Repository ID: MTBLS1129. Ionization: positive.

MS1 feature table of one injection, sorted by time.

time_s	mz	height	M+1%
537	220.026	6.2e3	-
540	209.202	2.6e4	-
540	284.296	2.1e4	-
540	332.334	2.0e4	-
540	312.327	1.2e4	-
540	310.310	9.1e3	-
540	280.097	7.5e3	-
541	147.931	2.1e4	-
541	220.026	6.0e3	-
541	149.931	2.1e4	-
541	229.142	8.4e3	-
542	532.387	7.5e3	-
544	229.139	7.5e3	-
554	229.139	7.0e3	-
554	229.142	7.2e3	-
557	229.142	7.3e3	-
559	761.585	6.0e3	-
567	429.373	1.2e4	29
568	229.142	7.8e3	-
570	279.094	4.6e4	-
570	209.202	2.2e4	-
570	332.332	1.7e4	-
570	338.343	1.1e4	25
570	393.212	1.1e4	-
570	310.311	8.6e3	-
570	167.992	6.3e3	-
571	229.140	8.8e3	-
582	229.142	8.0e3	-
593	416.363	6.3e3	30
600	209.202	2.2e4	-
600	312.327	1.1e4	-
600	393.213	8.6e3	-
600	141.001	8.3e3	-
600	310.310	8.2e3	-
600	167.993	6.2e3	-
601	109.075	6.4e3	-
601	220.026	5.7e3	-
603	532.384	6.5e3	-
604	123.092	1.5e4	-
605	236.070	5.8e3	-
606	261.130	1.2e4	-
606	229.139	9.7e3	-
609	558.486	3.1e4	31
609	518.492	1.7e4	35
610	220.023	5.8e3	-
610	492.475	5.7e3	-
611	229.139	9.5e3	-
611	361.233	5.6e3	-
612	236.070	6.5e3	-
613	429.373	4.5e4	-
613	430.377	2.4e4	23
614	217.104	1.3e4	-
614	220.026	5.6e3	-
615	166.108	7.5e3	-
615	261.130	1.2e4	-
615	236.073	6.6e3	-
629	220.023	5.8e3	-
630	369.354	4.6e4	36
630	280.098	6.7e3	-
631	111.092	1.8e4	10
631	138.102	1.1e4	-
631	150.102	8.0e3	-
631	124.201	1.3e4	-
632	97.076	1.0e4	-
632	217.104	7.9e3	-
634	102.128	3.0e4	7
634	279.092	9.8e3	-
634	185.114	9.6e3	-
635	149.931	1.3e4	-
635	229.139	1.2e4	-
635	405.261	5.4e4	20
635	625.393	4.8e4	29
635	147.103	3.5e4	-
635	118.122	2.6e4	-
635	669.418	2.6e4	33
635	106.059	2.5e4	-
635	361.234	2.4e4	-
635	359.239	1.8e4	-
635	217.104	1.6e4	-
635	121.966	1.3e4	-
635	326.876	8.1e3	19
635	425.214	7.5e3	-
635	441.297	7.1e3	23
635	165.113	3.6e4	-
635	158.963	3.5e4	-
635	125.084	2.8e4	-
635	148.087	1.3e4	-
635	713.441	1.1e4	38
635	576.409	1.1e4	-
635	532.382	9.3e3	-
635	189.113	8.5e3	-
635	162.102	5.5e3	-
636	261.133	4.7e4	-
636	305.157	4.5e4	-
636	822.529	4.2e4	-
636	110.072	1.1e4	-
636	664.466	6.6e3	-
636	836.608	5.2e4	36
636	740.557	3.0e4	-
636	723.493	2.8e4	-
636	818.598	2.6e4	35
636	432.166	1.4e4	-
636	309.087	1.3e4	-
636	816.578	1.2e4	-
636	858.587	1.1e4	-
636	828.535	1.1e4	-
636	721.472	1.0e4	-
636	344.301	9.2e3	-
636	350.182	7.9e3	-
636	747.487	6.6e3	-
636	344.874	5.6e4	-
636	794.594	5.2e4	-
636	742.568	4.4e4	-
636	804.553	4.4e4	40
636	474.833	4.2e4	-
636	844.534	3.9e4	41
636	273.917	3.2e4	-
636	758.849	3.2e4	-
636	778.552	3.2e4	60
636	764.547	3.0e4	46
636	494.810	2.4e4	-
636	870.549	2.0e4	-
636	791.559	1.9e4	-
636	216.950	1.2e4	-
636	390.768	1.2e4	-
636	218.911	1.1e4	-
636	860.613	9.1e3	-
636	461.804	8.8e3	-
636	199.951	8.7e3	-
636	738.526	8.7e3	-
636	766.052	8.5e3	-
636	759.057	7.9e3	-
636	843.527	7.7e3	-
636	392.778	5.4e4	41
636	786.885	5.3e4	-
636	411.770	4.9e4	46
636	750.535	4.8e4	44
636	232.927	4.6e4	-
636	372.272	4.2e4	39
636	319.194	4.1e4	23
636	603.533	3.9e4	38
636	464.749	3.9e4	41
636	720.582	3.7e4	43
636	321.211	3.6e4	-
636	779.556	3.3e4	73
636	700.526	3.1e4	-
636	771.613	3.1e4	-
636	385.754	2.9e4	48
636	763.605	2.8e4	-
636	793.067	2.6e4	82
636	404.786	2.5e4	58
636	776.554	2.5e4	46
636	797.622	2.5e4	-
636	362.235	2.4e4	-
636	386.763	2.4e4	-
636	477.758	2.3e4	-
636	753.543	2.1e4	-
636	424.777	2.0e4	-
636	370.748	2.0e4	-
636	605.548	1.9e4	41
636	502.323	1.9e4	24
636	405.789	1.8e4	-
636	426.319	1.8e4	-
636	707.545	1.7e4	-
636	364.260	1.6e4	-
636	736.586	1.5e4	-
636	794.077	1.3e4	-
636	575.502	1.2e4	-
636	730.584	1.2e4	73
636	339.288	1.2e4	-
636	361.273	1.2e4	-
636	331.844	1.2e4	-
636	336.220	1.1e4	-
636	426.797	1.1e4	-
636	383.760	1.1e4	-
636	490.810	1.1e4	-
636	382.748	1.1e4	-
636	369.740	1.1e4	-
636	380.268	1.0e4	-
636	764.052	1.0e4	-
636	822.638	9.1e3	-
636	456.757	9.0e3	63
636	223.990	8.9e3	-
636	476.308	8.8e3	-
636	346.259	8.5e3	-
636	522.362	8.4e3	-
636	294.834	8.4e3	-
636	410.759	8.3e3	-
636	360.849	7.7e3	-
636	594.479	6.5e3	-
636	489.230	6.0e3	-
636	373.270	6.0e3	-
636	462.333	5.6e3	-
636	526.289	5.6e3	-
637	184.074	4.1e4	-
637	247.891	2.9e4	-
637	627.534	2.6e4	47
637	717.582	2.4e4	-
637	577.520	2.3e4	43
637	395.760	2.3e4	50
637	100.957	2.1e4	-
637	403.761	1.5e4	-
637	143.980	1.3e4	-
637	381.740	1.2e4	-
637	378.759	1.1e4	-
637	473.239	1.1e4	-
637	601.520	1.0e4	-
637	408.776	8.8e3	-
637	387.274	8.6e3	57
637	464.345	8.5e3	-
637	476.316	7.6e3	-
637	265.900	6.9e3	-
637	407.758	2.1e4	46
637	347.817	1.3e4	-
637	299.889	1.2e4	-
637	248.897	1.1e4	-
637	167.986	1.0e4	-
637	394.752	1.0e4	-
637	420.768	9.7e3	-
637	481.234	7.2e3	-
637	625.513	6.4e3	-
637	480.724	5.9e3	-
637	165.987	3.6e4	-
637	335.165	8.6e3	-
637	629.550	7.6e3	-
637	173.929	6.5e3	-
637	463.255	6.1e3	-
638	163.991	2.7e4	-
638	124.957	1.7e4	-
638	943.400	1.3e4	36
638	303.884	9.4e3	-
638	127.968	7.7e3	-
638	969.413	6.6e3	-
638	108.961	6.2e3	-
638	90.508	2.7e4	-
638	369.350	2.0e4	30
638	133.927	1.4e4	-
638	91.504	1.1e4	-
638	278.891	1.1e4	-
638	197.915	9.6e3	-
638	238.943	9.3e3	-
638	259.895	6.1e3	-
638	172.957	5.4e4	-
638	131.930	3.2e4	-
638	241.884	3.0e4	-
638	174.954	2.7e4	-
638	225.911	2.6e4	-
638	115.964	1.8e4	-
638	125.083	1.3e4	-
638	163.098	1.2e4	-
638	99.513	1.0e4	-
638	156.986	8.4e3	-
638	242.916	7.7e3	-
638	149.082	7.2e3	-
638	117.958	7.2e3	-
638	129.953	6.8e3	-
638	136.462	5.5e3	-
639	142.976	4.4e4	-
639	184.002	1.9e4	-
639	186.955	9.3e3	-
639	231.138	7.0e3	-
639	201.974	5.7e3	-
639	81.521	3.2e4	-
639	68.994	1.2e4	-
639	165.113	9.2e3	-
639	231.907	7.1e3	-
639	89.507	4.6e4	-
639	111.983	1.9e4	-
639	258.887	1.5e4	-
639	118.065	1.5e4	-
639	98.513	9.6e3	-
639	82.016	7.4e3	-
640	169.977	3.3e4	-
640	247.894	1.9e4	-
640	61.008	1.0e4	-
640	123.040	1.7e4	-
640	275.888	1.5e4	-
641	82.014	7.8e3	-
641	149.956	6.5e3	-
641	219.899	2.9e4	-
641	156.040	7.6e3	-
641	248.900	7.1e3	-
641	392.815	1.1e4	15
641	297.875	9.0e3	-
641	176.971	7.9e3	-
641	126.102	6.2e3	-
641	73.532	5.6e3	-
642	112.956	2.3e4	-
642	260.925	2.2e4	-
642	171.992	1.4e4	-
643	272.936	8.2e3	-
643	131.969	9.2e3	-
643	148.977	6.0e3	-
643	237.907	5.9e3	-
643	167.013	2.5e4	-
645	208.944	2.9e4	-
645	236.939	1.0e4	-
645	129.978	5.6e3	-
647	302.927	7.2e3	-
647	279.092	7.1e3	-
649	218.974	1.3e4	-
650	177.950	1.2e4	-
650	261.898	5.5e3	-
652	115.979	5.6e3	-
653	318.899	9.3e3	14
653	234.949	6.8e3	-
653	279.092	7.1e3	20
653	276.895	9.2e3	-
656	111.971	1.2e4	-
657	114.966	1.1e4	-
657	334.871	6.0e3	-
658	230.889	1.9e4	-
658	273.951	7.9e3	-
658	234.946	7.4e3	-
660	88.953	2.4e4	-
660	77.038	1.0e4	-
660	131.084	9.0e3	-
660	220.873	8.2e3	-
660	229.143	6.0e3	-
660	182.985	4.4e4	-
660	287.889	2.1e4	-
660	200.996	1.2e4	-
660	323.879	5.5e3	-
662	218.977	9.0e3	-
664	129.955	6.0e3	-
665	129.952	5.8e3	-
665	142.082	9.9e3	-
665	230.889	1.6e4	-
670	142.968	1.1e4	-
671	97.969	1.6e4	-
672	218.974	6.1e3	-
672	279.096	5.8e3	-
672	259.895	5.6e3	-
673	142.973	1.1e4	-
673	218.977	6.0e3	-
676	279.092	5.7e3	-
679	236.073	3.2e4	-
681	236.070	3.2e4	-
681	273.951	1.1e4	-
685	255.942	9.2e3	-
689	236.073	3.4e4	-
690	88.952	2.7e4	-
690	198.940	1.5e4	-
690	273.955	1.4e4	-
690	188.920	1.4e4	-
690	231.908	9.2e3	-
690	350.833	8.7e3	-
691	255.942	9.0e3	-
693	273.951	1.2e4	-
695	165.047	5.8e3	-
696	158.027	2.8e4	-
697	273.955	1.2e4	-
697	255.945	8.7e3	-
697	236.939	6.0e3	-
701	273.951	1.2e4	-
702	232.927	5.7e3	-
705	177.949	8.0e3	-
705	257.975	5.6e3	-
709	273.951	1.2e4	-
710	257.975	5.6e3	-
711	255.942	8.6e3	-
713	255.945	7.9e3	-
716	255.942	8.2e3	-
716	273.951	1.2e4	-
718	257.975	6.2e3	-
